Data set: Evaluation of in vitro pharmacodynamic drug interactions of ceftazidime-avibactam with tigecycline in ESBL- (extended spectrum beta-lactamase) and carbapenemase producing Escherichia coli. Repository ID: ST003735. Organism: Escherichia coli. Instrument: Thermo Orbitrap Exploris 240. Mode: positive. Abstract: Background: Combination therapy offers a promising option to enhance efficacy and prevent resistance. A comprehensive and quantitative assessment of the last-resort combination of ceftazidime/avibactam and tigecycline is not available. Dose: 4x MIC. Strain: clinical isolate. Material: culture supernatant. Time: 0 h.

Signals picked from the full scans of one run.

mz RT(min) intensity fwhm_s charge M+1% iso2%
260.1425 3.82 6.1e5 42 - - -
493.2287 3.83 1.9e6 21 - - -
221.0919 3.85 5.2e6 18 1 16 -
259.1285 3.85 7.1e5 9 - - -
627.4065 3.86 1.5e6 14 1 47 -
271.1763 3.88 1.4e6 16 - - -
386.2477 3.88 7.9e5 14 - - -
160.1330 3.89 3.3e6 19 1 10 -
542.3542 3.89 1.9e6 16 - - -
231.1640 3.91 2.0e6 5 - - -
87.0996 3.91 1.4e6 9 - - -
221.1032 3.91 1.0e6 25 - - -
380.2175 3.91 6.1e5 17 - - -
548.2837 3.94 9.2e5 24 1 35 -
639.4050 3.94 7.5e5 19 1 46 -
779.5123 3.94 6.8e5 18 1 51 -
543.3574 3.94 5.9e5 17 - - -
120.0653 3.95 2.8e6 59 - - -
132.0653 3.95 2.8e6 197 - - -
254.1496 3.95 6.2e5 48 - - -
131.1177 3.97 2.7e6 16 - - -
106.0497 3.97 9.1e5 73 - - -
120.0806 3.98 2.4e6 12 - - -
426.2018 3.98 2.1e6 20 - - -
442.2656 3.98 1.7e6 19 - - -
348.1949 4.02 1.2e6 16 - - -
532.3098 4.02 1.2e6 22 - - -
229.2000 4.02 1.2e6 7 - - -
120.0806 4.03 2.7e6 5 - - -
739.4780 4.03 1.4e6 15 1 28 -
576.3412 4.03 1.3e6 11 1 33 -
216.1423 4.03 1.1e6 30 - - -
454.2654 4.03 8.7e5 17 - - -
335.1710 4.03 5.9e5 14 - - -
229.1445 4.05 2.0e6 8 - - -
159.1126 4.05 6.1e5 25 - - -
72.0807 4.08 3.1e6 6 - - -
512.3341 4.08 6.1e5 20 - - -
738.4746 4.09 3.2e6 17 - - -
343.1495 4.09 6.2e5 24 - - -
392.1925 4.11 7.3e5 11 - - -
229.1705 4.12 9.8e5 6 - - -
356.1529 4.12 9.3e5 7 - - -
266.1510 4.12 6.3e5 9 - - -
339.1659 4.14 3.6e6 19 1 19 -
751.5061 4.14 1.7e6 9 1 41 -
295.1759 4.16 2.4e6 37 1 20 -
596.3278 4.16 1.2e6 9 - - -
229.1050 4.17 2.4e6 22 - - -
583.2964 4.17 2.3e6 17 - - -
229.1683 4.17 2.1e6 21 - - -
311.1597 4.17 1.6e6 18 1 18 -
477.2814 4.17 6.1e5 11 - - -
635.4116 4.20 4.0e6 13 1 35 14
355.1496 4.20 3.6e6 28 - - -
432.1891 4.20 1.3e6 15 - - -
395.2367 4.22 4.6e6 16 1 14 -
74.0711 4.22 4.5e6 5 - - -
229.1661 4.22 2.5e6 8 - - -
656.3643 4.22 9.4e5 15 1 57 -
584.3001 4.22 9.0e5 7 - - -
120.0806 4.23 4.6e6 12 - - -
583.3916 4.23 1.3e6 9 - - -
213.1595 4.23 1.0e6 16 - - -
663.3225 4.23 9.2e5 12 1 37 -
558.3126 4.23 6.1e5 18 - - -
587.3864 4.25 1.2e6 9 1 30 -
467.2970 4.25 9.3e5 10 - - -
251.1365 4.27 1.8e6 16 - - -
183.1490 4.28 2.5e6 23 - - -
416.2151 4.28 1.3e6 12 - - -
578.3208 4.28 1.1e6 40 - - -
669.3957 4.28 9.5e5 9 - - -
543.3602 4.28 7.8e5 7 - - -
530.3541 4.30 2.1e6 30 1 30 -
267.1103 4.30 8.0e5 14 - - -
539.3181 4.31 7.3e6 22 1 27 8
229.1425 4.31 3.8e6 18 1 17 -
562.3258 4.31 1.0e6 13 - - -
554.3539 4.31 9.8e5 24 - - -
743.4723 4.31 7.2e5 23 - - -
229.1640 4.33 5.6e6 19 - - -
229.2019 4.33 4.0e6 20 1 14 -
457.3016 4.33 3.5e6 23 1 27 -
686.3594 4.33 1.0e6 10 1 36 -
536.3046 4.33 9.5e5 13 - - -
725.4426 4.33 8.4e5 8 - - -
214.1185 4.34 3.4e6 11 - - -
334.1793 4.34 1.6e6 12 - - -
346.2332 4.34 1.1e6 12 - - -
607.3802 4.34 9.6e5 7 1 34 -
86.0948 4.34 9.1e5 6 - - -
229.1404 4.36 2.2e6 19 - - -
228.4177 4.36 1.4e6 26 - - -
229.1216 4.36 6.8e5 12 - - -
698.4436 4.37 2.4e6 13 1 40 -
742.4696 4.37 1.7e6 17 - - -
181.0970 4.37 1.5e6 8 - - -
508.2525 4.37 8.2e5 11 - - -
562.3816 4.37 6.8e5 10 - - -
244.1925 4.37 6.1e5 23 - - -
229.2041 4.39 1.2e6 15 - - -
755.5016 4.39 1.2e6 9 1 45 -
552.2786 4.39 9.9e5 21 - - -
492.2784 4.39 9.0e5 7 - - -
701.4431 4.39 8.4e5 17 - - -
611.3751 4.39 6.0e5 22 - - -
561.3681 4.41 7.0e6 23 - - -
299.1598 4.41 2.6e6 4 - - -
527.3065 4.41 1.8e6 4 - - -
212.0740 4.41 1.4e6 15 - - -
226.1631 4.41 1.0e6 8 - - -
714.4742 4.41 7.3e5 7 - - -
540.3365 4.41 6.6e5 6 - - -
60.0443 4.42 1.1e6 26 - - -
633.3956 4.42 6.2e5 8 - - -
277.1545 4.42 6.0e5 14 - - -
392.2177 4.44 2.6e6 19 - - -
711.4753 4.44 1.6e6 9 - - -
479.2971 4.44 1.2e6 46 1 31 -
458.2130 4.44 7.8e5 12 - - -
203.1388 4.44 7.0e5 21 - - -
591.3524 4.44 6.1e5 8 - - -
225.1598 4.45 4.7e6 11 - - -
423.2598 4.45 2.9e6 38 - - -
243.1831 4.45 1.6e6 13 - - -
559.3804 4.45 1.2e6 12 - - -
543.3858 4.45 7.1e5 12 - - -
685.4095 4.45 6.6e5 15 - - -
229.2466 4.45 6.4e5 9 - - -
297.1554 4.45 6.3e5 13 - - -
173.1283 4.47 4.8e6 14 1 9 -
663.4277 4.47 2.7e6 10 1 36 -
417.2163 4.47 2.3e6 16 - - -
358.2081 4.47 1.4e6 9 - - -
562.3699 4.47 1.1e6 32 - - -
387.1216 4.47 9.0e5 16 - - -
433.2441 4.47 7.1e5 18 - - -
201.1233 4.48 5.0e6 13 1 14 -
72.0806 4.48 2.6e6 7 - - -
221.0919 4.48 1.5e6 17 - - -
620.3643 4.48 9.0e5 18 - - -
333.2149 4.48 7.4e5 12 - - -
473.2965 4.50 3.9e6 22 1 23 -
158.0963 4.50 2.0e6 7 - - -
424.2631 4.50 7.9e5 31 - - -
626.3749 4.51 2.8e6 12 1 34 -
132.0978 4.51 9.6e5 4 - - -
393.2211 4.51 6.1e5 16 - - -
130.0973 4.51 6.0e5 9 - - -
214.0862 4.53 2.0e6 8 - - -
136.0751 4.53 1.3e6 9 - - -
264.1355 4.53 8.9e5 7 - - -
72.0806 4.54 2.7e6 19 - - -
287.1711 4.54 1.8e6 23 - - -
297.1263 4.54 7.3e5 14 - - -
414.2343 4.54 6.9e5 13 - - -
166.0812 4.56 1.4e6 7 - - -
103.0541 4.56 1.2e6 7 - - -
255.1699 4.56 6.0e5 43 - - -
158.1173 4.59 2.2e6 12 - - -
302.2070 4.59 1.8e6 19 - - -
104.0527 4.59 7.8e5 34 - - -
311.1022 4.61 5.0e6 11 1 23 -
546.3491 4.61 2.0e6 45 - - -
589.3222 4.61 1.8e6 9 1 37 -
522.2551 4.61 7.3e5 11 - - -
523.3120 4.62 3.5e6 12 1 31 -
564.3381 4.62 1.3e6 18 - - -
666.3335 4.62 8.5e5 12 - - -
319.2054 4.62 8.5e5 20 - - -
416.2582 4.62 6.3e5 26 - - -
305.1606 4.62 6.0e5 15 - - -
207.0874 4.64 1.3e6 15 - - -
295.1537 4.64 1.1e6 10 - - -
278.1383 4.64 6.4e5 10 - - -
87.0996 4.65 4.0e6 21 - - -
187.1439 4.65 2.9e6 18 1 14 -
136.0756 4.65 1.5e6 12 - - -
166.0791 4.65 1.3e6 16 - - -
317.1467 4.65 6.1e5 13 - - -
166.0812 4.67 4.0e6 7 - - -
557.2962 4.67 2.3e6 12 1 29 -
471.2919 4.67 1.1e6 22 - - -
132.1056 4.67 1.0e6 14 - - -
612.3049 4.67 9.8e5 30 - - -
296.1621 4.67 9.4e5 15 - - -
541.2972 4.67 6.5e5 20 - - -
586.3071 4.67 6.5e5 7 - - -
166.0933 4.68 1.2e6 15 - - -
166.0766 4.68 9.4e5 14 - - -
620.2915 4.68 6.0e5 10 - - -
86.0947 4.68 6.0e5 11 - - -
288.1484 4.70 2.1e6 14 - - -
333.1440 4.70 1.7e6 8 - - -
561.2910 4.70 8.8e5 8 - - -
547.3523 4.70 7.7e5 5 - - -
333.1205 4.70 7.2e5 11 - - -
614.2710 4.70 7.1e5 8 - - -
370.1735 4.71 4.2e6 22 1 24 -
595.2750 4.71 1.5e6 8 - - -
236.0915 4.71 1.3e6 11 - - -
263.1583 4.71 1.2e6 12 - - -
600.3228 4.71 1.2e6 10 - - -
523.2390 4.71 1.1e6 16 - - -
166.0968 4.71 7.2e5 15 - - -
166.0897 4.73 5.3e6 15 1 7 -
491.2857 4.73 5.3e6 16 1 33 -
314.2071 4.73 3.0e6 31 - - -
354.1995 4.73 2.9e6 28 - - -
265.1426 4.73 2.8e6 11 - - -
542.3540 4.73 1.4e6 18 - - -
577.3413 4.73 8.1e5 19 - - -
84.0805 4.73 7.8e5 7 - - -
355.2334 4.73 7.2e5 9 - - -
217.1333 4.73 6.7e5 16 - - -
264.1356 4.74 6.5e6 9 - - -
103.0541 4.74 4.6e6 11 - - -
537.2547 4.74 2.9e6 17 - - -
65.7851 4.74 2.4e6 16 - - -
263.1959 4.74 2.4e6 11 - - -
190.0860 4.74 1.7e6 16 - - -
229.1484 4.74 1.4e6 10 - - -
266.1463 4.74 1.3e6 7 - - -
178.0861 4.74 1.3e6 9 - - -
267.1102 4.74 1.0e6 12 - - -
166.1165 4.74 9.2e5 11 - - -
121.0776 4.74 9.1e5 8 - - -
263.1506 4.76 4.0e6 18 - - -
263.0796 4.76 2.7e6 13 - - -
263.1558 4.76 1.8e6 15 - - -
251.1363 4.76 1.5e6 25 - - -
263.1201 4.76 1.5e6 17 - - -
118.0649 4.76 9.2e5 15 - - -
452.2498 4.76 7.1e5 24 - - -
105.0697 4.78 1.7e6 19 - - -
414.1882 4.78 8.3e5 7 - - -
302.0978 4.78 7.0e5 13 - - -
142.0860 4.78 6.0e5 17 - - -
525.2700 4.79 7.0e6 13 1 29 6
149.0595 4.79 7.0e6 14 1 13 -
264.1360 4.79 5.9e6 11 - - -
131.0490 4.79 3.5e6 14 - - -
268.1327 4.79 3.5e6 13 1 21 -
126.1007 4.79 3.0e6 14 - - -
167.0833 4.79 2.4e6 14 - - -
576.3383 4.79 2.2e6 18 - - -
122.0962 4.79 1.5e6 24 - - -
107.0489 4.79 1.4e6 8 - - -
538.2580 4.79 8.5e5 15 - - -
245.1281 4.79 8.4e5 10 - - -
610.3547 4.81 3.6e6 16 1 36 -
305.1735 4.81 3.1e6 11 - - -
285.1205 4.81 3.0e6 13 1 15 -
152.0564 4.81 2.0e6 7 - - -
120.0838 4.81 9.5e5 6 - - -
65.7845 4.81 8.5e5 18 - - -
517.3417 4.81 7.4e5 18 - - -
171.1028 4.81 7.3e5 15 - - -
547.2515 4.81 6.0e5 14 - - -
301.0944 4.82 3.9e6 14 - - -
132.0983 4.82 3.3e6 7 - - -
120.0776 4.82 1.3e6 8 - - -
481.2650 4.82 1.0e6 13 - - -
346.2332 4.82 7.8e5 15 - - -
468.2814 4.82 7.3e5 18 - - -
263.1532 4.84 1.9e6 17 - - -
509.2385 4.84 1.8e6 10 1 42 -
157.0969 4.84 7.6e5 13 - - -
224.1431 4.85 7.7e5 15 - - -
247.1074 4.87 6.3e6 12 1 17 -
70.0651 4.87 5.8e6 6 - - -
516.3385 4.87 2.6e6 17 - - -
214.0860 4.87 1.6e6 9 - - -
158.0963 4.87 1.5e6 8 - - -
228.4178 4.87 1.4e6 16 - - -
634.3070 4.87 1.1e6 18 - - -
636.3590 4.87 6.6e5 18 - - -
352.1629 4.88 7.8e5 22 - - -
550.3227 4.90 6.5e6 13 1 30 8
132.1220 4.90 2.6e6 9 - - -
72.0806 4.90 2.2e6 6 - - -
84.0806 4.90 9.8e5 14 - - -
648.3104 4.90 8.2e5 12 - - -
608.3644 4.90 7.4e5 22 - - -
288.1914 4.91 6.5e6 15 1 15 -
503.2705 4.91 3.3e6 16 1 25 -
408.2125 4.91 3.0e6 13 1 29 -
326.1472 4.91 2.7e6 11 - - -
235.1520 4.91 1.2e6 21 - - -
371.2648 4.91 1.1e6 10 - - -
489.2548 4.91 7.2e5 8 - - -
143.1177 4.93 8.4e5 10 - - -
257.1739 4.94 5.2e6 8 1 13 -
132.0803 4.94 2.4e6 5 - - -
197.1282 4.94 1.8e6 11 - - -
291.1335 4.94 1.8e6 8 - - -
310.1733 4.94 1.5e6 11 - - -
388.1977 4.94 8.7e5 5 - - -
265.1404 4.94 8.4e5 6 - - -
502.3227 4.94 6.8e5 11 - - -
64.0445 4.94 6.4e5 6 - - -
334.1757 4.96 2.3e6 24 1 19 -
626.3973 4.96 1.8e6 7 1 25 -
213.0769 4.96 7.7e5 6 - - -
373.2553 4.96 6.6e5 7 - - -
327.1505 4.96 6.2e5 6 - - -
380.2177 4.98 3.5e6 10 1 24 -
256.1695 4.98 2.5e6 6 - - -
447.2019 4.98 1.6e6 9 - - -
171.1126 4.98 1.2e6 11 - - -
374.1472 4.98 1.2e6 6 - - -
440.2135 4.98 1.1e6 12 1 32 -
336.1914 4.99 3.1e6 8 1 18 -
72.0806 4.99 2.8e6 6 - - -
492.2121 4.99 2.1e6 9 1 35 -
598.3226 4.99 1.8e6 11 1 40 -
86.1075 4.99 1.2e6 8 - - -
154.0861 4.99 1.1e6 61 - - -
599.3754 4.99 1.0e6 15 - - -
378.2019 4.99 9.0e5 7 - - -
69.0697 4.99 8.7e5 17 - - -
186.1123 4.99 8.4e5 9 - - -
642.3485 4.99 7.8e5 11 - - -
367.1050 4.99 7.6e5 8 - - -
138.1154 4.99 6.1e5 19 - - -
585.3598 4.99 6.1e5 18 - - -
578.2964 4.99 5.9e5 5 - - -
200.1643 5.01 5.9e6 16 1 14 -
254.1512 5.01 2.5e6 9 - - -
409.1843 5.01 2.3e6 18 1 24 -
557.2959 5.01 1.0e6 10 - - -
132.1061 5.02 3.1e6 10 - - -
591.2802 5.02 2.2e6 6 - - -
132.1101 5.02 1.2e6 5 - - -
564.3385 5.02 1.2e6 11 - - -
393.2106 5.02 1.0e6 12 - - -
563.3546 5.02 8.3e5 8 - - -
254.1044 5.02 7.8e5 10 - - -
132.1050 5.04 6.1e6 14 - - -
158.1173 5.04 5.3e6 39 1 11 -
633.3595 5.04 2.7e6 15 1 40 -
132.1230 5.04 2.0e6 6 - - -
87.0933 5.04 1.4e6 14 - - -
230.1860 5.04 6.9e5 7 - - -
255.1582 5.05 6.5e6 11 - - -
195.1126 5.05 3.3e6 10 - - -
580.3331 5.05 2.5e6 28 1 30 -
624.3816 5.05 2.4e6 11 - - -
263.1322 5.05 1.1e6 5 - - -
132.1080 5.05 9.9e5 7 - - -
63.5406 5.05 8.6e5 10 - - -
725.3383 5.05 8.3e5 7 - - -
293.1604 5.05 8.2e5 17 - - -
132.1074 5.07 1.6e6 12 - - -
160.1079 5.07 1.2e6 11 - - -
299.2326 5.08 1.6e6 34 - - -
281.0984 5.08 1.1e6 11 - - -
582.2947 5.10 1.1e6 10 - - -
321.1554 5.10 1.1e6 19 - - -
330.2019 5.10 8.6e5 20 - - -
148.0966 5.10 6.9e5 10 - - -
239.1389 5.10 6.2e5 15 - - -
371.2395 5.12 3.2e6 10 1 21 -
302.2070 5.12 1.9e6 12 1 22 -
372.1761 5.12 1.7e6 22 - - -
664.4137 5.12 6.5e5 8 - - -
90.0548 5.13 5.8e6 75 - - -
390.1690 5.13 2.0e6 10 1 17 -
414.2343 5.13 6.2e5 19 - - -
397.2554 5.15 1.3e6 6 1 19 -
257.1858 5.15 9.9e5 103 - - -
322.1756 5.15 9.7e5 8 - - -
577.3699 5.15 6.0e5 9 - - -
74.0599 5.16 1.8e6 13 - - -
428.2498 5.16 1.6e6 9 1 20 -
458.2280 5.16 9.8e5 8 1 31 -
276.1584 5.16 6.4e5 6 - - -
132.0654 5.18 2.2e6 81 - - -
440.2500 5.18 1.5e6 15 - - -
708.4276 5.18 7.9e5 12 - - -
646.3913 5.19 1.3e6 9 1 38 -
181.0970 5.19 1.1e6 13 - - -
117.1021 5.19 9.9e5 10 - - -
687.4259 5.19 9.9e5 9 1 26 -
276.1625 5.19 9.8e5 7 - - -
276.1802 5.19 9.5e5 10 - - -
240.1453 5.21 3.0e6 8 1 10 -
625.3369 5.21 9.4e5 8 1 33 -
579.2985 5.21 7.9e5 7 1 34 -
76.0391 5.21 5.9e5 43 - - -
259.1439 5.22 1.9e6 8 - - -
265.1115 5.22 1.6e6 17 - - -
635.3754 5.22 1.6e6 7 1 48 -
277.0849 5.22 9.2e5 19 - - -
194.1173 5.22 7.5e5 45 - - -
398.1683 5.22 6.8e5 10 - - -
595.3263 5.24 6.4e6 7 1 31 5
118.0861 5.24 5.4e6 11 - - -
593.3649 5.24 3.6e6 9 1 32 -
